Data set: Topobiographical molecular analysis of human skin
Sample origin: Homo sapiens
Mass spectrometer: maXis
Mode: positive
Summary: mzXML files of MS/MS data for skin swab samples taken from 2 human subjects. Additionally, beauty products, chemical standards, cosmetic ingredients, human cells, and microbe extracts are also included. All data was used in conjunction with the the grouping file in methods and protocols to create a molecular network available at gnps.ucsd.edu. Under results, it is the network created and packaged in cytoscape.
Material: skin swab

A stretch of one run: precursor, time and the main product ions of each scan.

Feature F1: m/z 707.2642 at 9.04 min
main peaks [20-100%]: 366.137,365.134 | other peaks [0-20%]: 664.457,663.451,440.191,439.199,384.141,383.146,367.141,337.105

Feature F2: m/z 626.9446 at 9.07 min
main peaks [20-100%]: 625.422,624.522,358.264,269.717,250.195,243.177,231.194,175.128,173.152,115.110

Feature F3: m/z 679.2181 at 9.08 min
main peaks [20-100%]: 663.452,366.137,365.133,337.102 | other peaks [0-20%]: 664.454,607.398,439.201,383.135,338.106,327.073

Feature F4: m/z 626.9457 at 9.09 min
main peaks [20-100%]: 327.758,289.235,272.194,269.717,233.175,231.193,174.156,173.152,117.089,115.111

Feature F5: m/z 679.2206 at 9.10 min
main peaks [20-100%]: 365.133,337.101 | other peaks [0-20%]: 664.452,663.455,495.270,439.195,367.144,366.139,327.077,117.087

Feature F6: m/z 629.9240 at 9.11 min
main peaks [20-100%]: 627.980,627.475,626.975,385.806,328.259,301.221,232.199,231.194,173.152,115.112

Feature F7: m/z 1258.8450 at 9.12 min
main peaks [20-100%]: 1255.953,1254.949,1253.938,365.134,281.124 | other peaks [0-20%]: 1255.076,640.926,603.532,517.793,362.079

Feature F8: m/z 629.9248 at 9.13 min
main peaks [20-100%]: 627.975,627.474,626.977,289.231,272.196,269.721,231.194,214.154,173.152,115.110

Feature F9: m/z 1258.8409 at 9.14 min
main peaks [20-100%]: 1256.915,1255.953,1254.952,1253.957,1091.540,739.441,644.313,485.351,412.950,310.852

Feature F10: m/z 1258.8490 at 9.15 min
main peaks [20-100%]: 1256.947,1255.958,1254.958,1253.942,589.287 | other peaks [0-20%]: 827.722,536.776,468.432,387.263,116.080

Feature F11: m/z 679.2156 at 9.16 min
main peaks [20-100%]: 366.137,365.135,337.103 | other peaks [0-20%]: 663.463,383.136,367.136,339.112,338.107,283.257

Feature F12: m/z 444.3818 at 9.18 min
main peaks [20-100%]: 309.276 | other peaks [0-20%]: 428.385,427.371,311.290,310.280,265.249,234.081,163.130,145.123

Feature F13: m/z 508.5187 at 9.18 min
main peaks [20-100%]: 494.386,465.382,286.271,269.238,257.259,244.217,207.098,131.087,119.085,115.078

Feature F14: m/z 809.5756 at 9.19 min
main peaks [20-100%]: 366.135,365.134 | other peaks [0-20%]: 807.447,465.377,465.325,283.258,175.133,173.153,117.087,115.110

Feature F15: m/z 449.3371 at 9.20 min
main peaks [20-100%]: 405.356,365.137,312.288,311.281,149.023,146.125,141.157,140.052,135.004,133.087

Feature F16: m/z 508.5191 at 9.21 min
main peaks [20-100%]: 505.386,477.448,469.335,331.028,302.819,284.294,283.182,135.127,111.045,107.961

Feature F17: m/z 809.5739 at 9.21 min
main peaks [20-100%]: 366.140,365.135 | other peaks [0-20%]: 465.370,283.263,255.225,233.179,231.197,173.150,163.070,115.110

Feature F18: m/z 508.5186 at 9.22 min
main peaks [20-100%]: 505.405,469.329,465.394,340.242,337.102,284.291,256.264,243.152,193.113,95.085

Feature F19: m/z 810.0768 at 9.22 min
main peaks [20-100%]: 365.134 | other peaks [0-20%]: 465.372,366.137,337.099,283.261,231.198,175.132,173.152,117.089,115.109

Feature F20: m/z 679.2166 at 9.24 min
main peaks [20-100%]: 366.137,365.135,337.103 | other peaks [0-20%]: 676.611,663.455,439.206,367.139,338.103,283.264,175.133

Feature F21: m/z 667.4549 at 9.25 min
main peaks [20-100%]: 665.509,665.013,664.509,655.998 | other peaks [0-20%]: 656.503,365.132,231.194,173.151,117.089,115.110

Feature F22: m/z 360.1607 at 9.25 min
main peaks [20-100%]: 163.074,105.032 | other peaks [0-20%]: 164.078

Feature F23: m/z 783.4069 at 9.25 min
main peaks [20-100%]: 338.106,337.103 | other peaks [0-20%]: 781.073,469.326,407.378,366.154,365.136,301.201,277.140,261.112

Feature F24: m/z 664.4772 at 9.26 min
main peaks [20-100%]: 656.502,655.997,365.130,325.201,298.738,233.171,231.193,173.153,117.090,115.111

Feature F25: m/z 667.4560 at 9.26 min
main peaks [20-100%]: 665.514,665.011,664.507 | other peaks [0-20%]: 658.475,656.994,656.497,655.992,233.174,231.191,173.150

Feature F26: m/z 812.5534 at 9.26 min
main peaks [20-100%]: 810.617,810.119,809.617,366.137,365.134 | other peaks [0-20%]: 371.241,337.106,231.193,173.151,117.089

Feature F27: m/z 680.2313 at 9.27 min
main peaks [20-100%]: 366.138,365.134,337.103 | other peaks [0-20%]: 678.505,663.459,367.142,339.105,338.106

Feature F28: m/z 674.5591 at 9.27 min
main peaks [20-100%]: 603.489,365.135,337.104,241.212 | other peaks [0-20%]: 589.474,315.117,283.258,269.249,163.075,105.035

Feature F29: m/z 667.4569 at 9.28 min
main peaks [20-100%]: 665.513,665.012,664.510 | other peaks [0-20%]: 658.473,656.999,656.498,655.996,173.152,117.091,115.111

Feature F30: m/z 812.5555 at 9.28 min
main peaks [20-100%]: 810.616,810.119,809.616,366.137,365.134 | other peaks [0-20%]: 298.729,175.130,173.152,117.092,115.110

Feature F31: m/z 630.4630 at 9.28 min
main peaks [20-100%]: 614.481,613.465,342.268,341.269,215.123,129.055 | other peaks [0-20%]: 487.326,311.298,283.260,101.059

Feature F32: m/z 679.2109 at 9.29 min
main peaks [20-100%]: 365.133,337.103 | other peaks [0-20%]: 677.444,676.597,663.454,367.141,366.138,338.104,282.255,231.193

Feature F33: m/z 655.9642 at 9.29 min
main peaks [20-100%]: 653.522,394.796,356.778,338.107,337.103,289.234,231.195,175.131,173.151,117.089

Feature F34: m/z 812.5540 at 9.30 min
main peaks [20-100%]: 810.616,810.113,809.615,365.134 | other peaks [0-20%]: 366.136,233.173,231.198,173.151,117.088,115.111

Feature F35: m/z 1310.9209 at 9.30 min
main peaks [20-100%]: 734.605,337.103,315.864,175.128,174.159,173.152,142.115,125.093,115.109,112.124

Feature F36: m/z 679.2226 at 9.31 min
main peaks [20-100%]: 366.136,365.134,337.103 | other peaks [0-20%]: 677.447,676.613,338.107

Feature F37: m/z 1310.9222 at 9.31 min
main peaks [20-100%]: 590.477,541.762,500.376,387.874,365.140,337.112,285.844,174.151,173.151,117.089

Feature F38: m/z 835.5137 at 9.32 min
main peaks [20-100%]: 833.595,832.601,709.400,668.873,561.482,495.290,365.135,343.153,243.177,107.089

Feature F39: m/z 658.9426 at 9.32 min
main peaks [20-100%]: 656.999,656.498,655.998,327.758,299.234,298.735,231.196,173.152,115.110 | other peaks [0-20%]: 269.715

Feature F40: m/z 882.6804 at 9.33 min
main peaks [20-100%]: 865.692,433.347,361.292,289.233,217.177,146.126,145.121 | other peaks [0-20%]: 879.723,866.697,365.136

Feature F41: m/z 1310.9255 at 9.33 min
main peaks [20-100%]: 820.400,647.557,587.430,436.807,429.120,365.139,233.171,173.152,115.109,109.061

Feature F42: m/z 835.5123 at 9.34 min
main peaks [20-100%]: 833.666,814.558,710.425,709.412,495.292,365.136,361.924,197.116,173.147,129.053

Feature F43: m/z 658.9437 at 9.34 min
main peaks [20-100%]: 656.994,656.497,655.994,298.741,269.717,243.176,233.169,231.194,173.152,115.109

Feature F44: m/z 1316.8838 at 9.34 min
main peaks [20-100%]: 1314.982,1313.991,1313.888,1312.994,1311.977,669.456,667.495,337.103,173.147,117.091

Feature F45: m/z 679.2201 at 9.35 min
main peaks [20-100%]: 366.138,365.134,337.102 | other peaks [0-20%]: 367.140,338.104,255.229

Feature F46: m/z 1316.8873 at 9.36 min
main peaks [20-100%]: 1315.007,1313.990,1313.007,1311.983,1288.847,714.530,341.846,337.097,325.121,117.089

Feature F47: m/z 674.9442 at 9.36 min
main peaks [20-100%]: 365.132,337.102,255.230 | other peaks [0-20%]: 671.474,670.967,589.469,284.265,283.258,173.147,163.071

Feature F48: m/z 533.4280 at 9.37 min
main peaks [20-100%]: 531.402,530.521,515.421,377.182,365.132,346.207,345.207,337.101,330.213,329.212

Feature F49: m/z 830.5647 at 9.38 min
main peaks [20-100%]: 827.647,813.572,603.420,573.396,541.374,520.081,341.264,337.101,309.278,231.193

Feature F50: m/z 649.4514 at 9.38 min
main peaks [20-100%]: 337.103 | other peaks [0-20%]: 365.132,338.106

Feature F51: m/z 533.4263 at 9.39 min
main peaks [20-100%]: 531.525,531.401,530.527,378.188,365.131,329.213,281.247,255.231,199.170,143.011

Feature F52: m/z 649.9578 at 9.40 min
main peaks [20-100%]: 337.104 | other peaks [0-20%]: 338.106,141.112

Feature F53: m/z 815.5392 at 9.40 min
main peaks [20-100%]: 813.095,812.593,812.093,366.136,365.135 | other peaks [0-20%]: 813.597,367.142,173.152,117.089,115.110

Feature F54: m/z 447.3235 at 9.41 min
main peaks [20-100%]: 149.022 | other peaks [0-20%]: 365.134,281.845,217.078,169.039,167.031,150.024,141.164,141.113,121.028

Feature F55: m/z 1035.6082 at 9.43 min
main peaks [20-100%]: 1033.224,1031.714,909.512,365.131,281.241,256.058,249.216,175.149,141.115,133.102

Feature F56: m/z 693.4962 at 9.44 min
main peaks [20-100%]: 691.594,685.519,685.024,685.007,381.099,365.136,353.082,289.232,173.148,115.113

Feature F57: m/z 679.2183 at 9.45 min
main peaks [20-100%]: 366.137,365.134,337.102 | other peaks [0-20%]: 677.526,338.106

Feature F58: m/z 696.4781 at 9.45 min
main peaks [20-100%]: 694.531,694.034,693.529 | other peaks [0-20%]: 686.010,685.513,381.110,233.170,173.150,117.090,115.109

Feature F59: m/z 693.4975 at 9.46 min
main peaks [20-100%]: 690.505,685.512,685.021,429.276,366.136,337.102,175.135,173.150,117.090,115.111

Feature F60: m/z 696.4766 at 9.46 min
main peaks [20-100%]: 694.534,694.031,693.528 | other peaks [0-20%]: 685.518,685.019,175.125,174.153,173.152,117.089,115.110

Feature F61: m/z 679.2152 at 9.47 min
main peaks [20-100%]: 366.139,365.135,337.103 | other peaks [0-20%]: 367.139,338.106

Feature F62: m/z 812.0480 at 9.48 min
main peaks [20-100%]: 810.115,809.614,173.150 | other peaks [0-20%]: 429.276,365.137,231.195,185.133,175.130,117.088,115.110

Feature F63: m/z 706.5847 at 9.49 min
main peaks [20-100%]: 366.135,365.134 | other peaks [0-20%]: 337.107,283.261

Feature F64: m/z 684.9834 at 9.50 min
main peaks [20-100%]: 683.173,682.839,681.551,366.138,338.104,327.763,298.737,291.213,231.193,173.153

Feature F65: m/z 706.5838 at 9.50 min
main peaks [20-100%]: 366.136,365.134 | other peaks [0-20%]: 284.265,283.260,280.182

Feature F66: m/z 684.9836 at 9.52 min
main peaks [20-100%]: 683.164,365.135,298.734,289.237,269.719,241.194,233.173,231.192,173.150,115.111

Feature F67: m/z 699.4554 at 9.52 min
main peaks [20-100%]: 697.012,696.509,696.009 | other peaks [0-20%]: 697.512,272.198,173.151,163.074,115.109

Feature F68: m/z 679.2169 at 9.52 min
main peaks [20-100%]: 366.137,365.134,337.103 | other peaks [0-20%]: 338.105

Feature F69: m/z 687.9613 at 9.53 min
main peaks [20-100%]: 686.016,685.518,685.017,327.748,298.739,270.219,231.192,174.156,173.150 | other peaks [0-20%]: 289.235

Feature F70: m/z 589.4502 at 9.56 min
main peaks [20-100%]: 587.465,519.393,365.132,284.263,283.259,283.107,261.115,255.227,233.108,228.203

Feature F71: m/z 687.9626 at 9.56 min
main peaks [20-100%]: 686.013,685.520,685.015,233.172,231.193,174.157,173.151,116.113,115.109 | other peaks [0-20%]: 270.220

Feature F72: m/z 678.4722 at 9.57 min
main peaks [20-100%]: 366.137,365.133,337.103 | other peaks [0-20%]: 676.605,367.139,338.107

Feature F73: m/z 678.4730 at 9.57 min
main peaks [20-100%]: 366.138,365.134,337.102 | other peaks [0-20%]: 676.607,338.105

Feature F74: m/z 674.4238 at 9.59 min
main peaks [20-100%]: 590.484,589.480,365.133,337.306,337.103,283.263,163.076 | other peaks [0-20%]: 299.248,281.249,107.965

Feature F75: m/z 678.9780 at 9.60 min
main peaks [20-100%]: 366.138,365.134,337.103 | other peaks [0-20%]: 676.602,676.468,367.141,338.108,283.261

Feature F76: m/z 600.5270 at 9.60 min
main peaks [20-100%]: 365.135,309.278 | other peaks [0-20%]: 598.543,598.450,583.526,366.136,310.277,295.260,261.108,253.215

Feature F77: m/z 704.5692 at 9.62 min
main peaks [20-100%]: 366.137,365.134 | other peaks [0-20%]: 344.149,281.246,261.107,243.106,163.075,105.030

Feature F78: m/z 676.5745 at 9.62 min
main peaks [20-100%]: 366.140,365.134,337.105 | other peaks [0-20%]: 338.107,309.274,307.261,283.266,255.234,243.101,241.215

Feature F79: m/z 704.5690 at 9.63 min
main peaks [20-100%]: 365.135 | other peaks [0-20%]: 701.535,366.138,343.149,309.278,281.245,173.152,163.076,105.034,99.043

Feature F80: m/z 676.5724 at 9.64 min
main peaks [20-100%]: 365.136,337.103 | other peaks [0-20%]: 588.462,366.138,338.108,309.273,283.261,269.245,255.230,149.058

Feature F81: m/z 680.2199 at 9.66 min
main peaks [20-100%]: 365.134,337.103 | other peaks [0-20%]: 677.597,366.137,338.108,291.224,284.267,283.260

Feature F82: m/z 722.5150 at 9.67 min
main peaks [20-100%]: 720.635,720.488,381.110,337.099,307.261,283.262,231.196,214.155,173.151,117.090

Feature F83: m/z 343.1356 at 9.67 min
main peaks [20-100%]: 163.073,105.032 | other peaks [0-20%]: 309.249,223.139,167.146,164.074,162.904,123.078,107.036,106.032

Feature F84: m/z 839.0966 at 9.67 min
main peaks [20-100%]: 837.562,835.708,821.628,587.473,337.101,241.215,227.194,173.151,117.091,115.109

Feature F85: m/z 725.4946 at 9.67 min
main peaks [20-100%]: 723.551,723.050,722.550 | other peaks [0-20%]: 723.443,561.405,485.336,337.102,298.735,173.153,117.088

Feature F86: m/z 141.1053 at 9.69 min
main peaks [20-100%]: 112.085 | other peaks [0-20%]: 113.089,98.071

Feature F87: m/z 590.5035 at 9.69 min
main peaks [20-100%]: 283.262,256.233,255.229,227.196 | other peaks [0-20%]: 572.521,571.530,365.130,257.241,241.213,228.197

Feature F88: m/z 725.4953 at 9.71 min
main peaks [20-100%]: 723.556,723.056,722.553,173.152 | other peaks [0-20%]: 721.647,715.040,714.545,714.037,117.090,115.111

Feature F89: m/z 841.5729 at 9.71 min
main peaks [20-100%]: 839.644,839.139,838.632,173.151,117.089,115.111 | other peaks [0-20%]: 838.991,588.487,507.397,233.175

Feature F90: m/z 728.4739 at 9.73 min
main peaks [20-100%]: 726.529,726.031,725.531,725.029 | other peaks [0-20%]: 725.112,272.199,231.196,215.161,173.154,115.112

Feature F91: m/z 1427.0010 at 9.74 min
main peaks [20-100%]: 1425.021,1206.594,652.911,337.095,257.935,233.166,173.150,117.115,117.089,115.108

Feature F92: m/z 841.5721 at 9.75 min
main peaks [20-100%]: 839.640,839.135,838.634 | other peaks [0-20%]: 291.217,233.177,231.197,174.158,173.149,117.089,115.109

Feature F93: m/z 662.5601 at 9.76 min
main peaks [20-100%]: 660.578,577.478,283.261,281.242,269.246,255.230,227.198 | other peaks [0-20%]: 284.261,270.260,253.211

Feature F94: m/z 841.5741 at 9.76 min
main peaks [20-100%]: 839.640,839.136,838.635,173.151 | other peaks [0-20%]: 231.192,175.129,174.154,118.091,117.090,115.110

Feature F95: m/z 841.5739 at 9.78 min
main peaks [20-100%]: 839.637,839.134,838.635,173.153 | other peaks [0-20%]: 615.482,233.171,231.193,174.153,117.089,115.111

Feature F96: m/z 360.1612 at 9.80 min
main peaks [20-100%]: 163.074 | other peaks [0-20%]: 164.077,106.037,105.031

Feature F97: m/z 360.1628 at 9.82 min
main peaks [20-100%]: 163.073,105.032 | other peaks [0-20%]: 165.079,164.077

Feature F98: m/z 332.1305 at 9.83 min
main peaks [20-100%]: 149.058,105.032 | other peaks [0-20%]: 295.196,213.152,209.113,163.033,150.059,136.117,106.036,95.083

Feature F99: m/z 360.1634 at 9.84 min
main peaks [20-100%]: 163.073,105.032 | other peaks [0-20%]: 164.077,106.037

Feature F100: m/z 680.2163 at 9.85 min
main peaks [20-100%]: 365.133,337.102 | other peaks [0-20%]: 367.137,366.134,338.104

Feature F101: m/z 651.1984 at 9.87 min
main peaks [20-100%]: 338.109,337.104 | other peaks [0-20%]: 387.294,339.114,337.968,337.220,269.721,265.966,233.078,175.141

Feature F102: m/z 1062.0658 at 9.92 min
main peaks [20-100%]: 141.113 | other peaks [0-20%]: 991.080,878.140,870.539,711.743,584.629,314.089,142.114,112.085,105.031

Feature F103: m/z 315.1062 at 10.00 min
main peaks [20-100%]: 149.059 | other peaks [0-20%]: 291.883,290.041,272.862,224.844,218.883,215.029,177.089,150.061,105.032

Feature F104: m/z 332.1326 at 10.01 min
main peaks [20-100%]: 149.059,105.033 | other peaks [0-20%]: 150.063

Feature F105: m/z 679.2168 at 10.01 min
main peaks [20-100%]: 366.136,365.134,337.103 | other peaks [0-20%]: 367.143,338.105,325.857,267.106,264.940,264.917,262.815

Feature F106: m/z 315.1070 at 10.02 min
main peaks [20-100%]: 149.051 | other peaks [0-20%]: 311.925,254.166,177.083,163.072,160.019,150.053,124.115,106.029,105.028
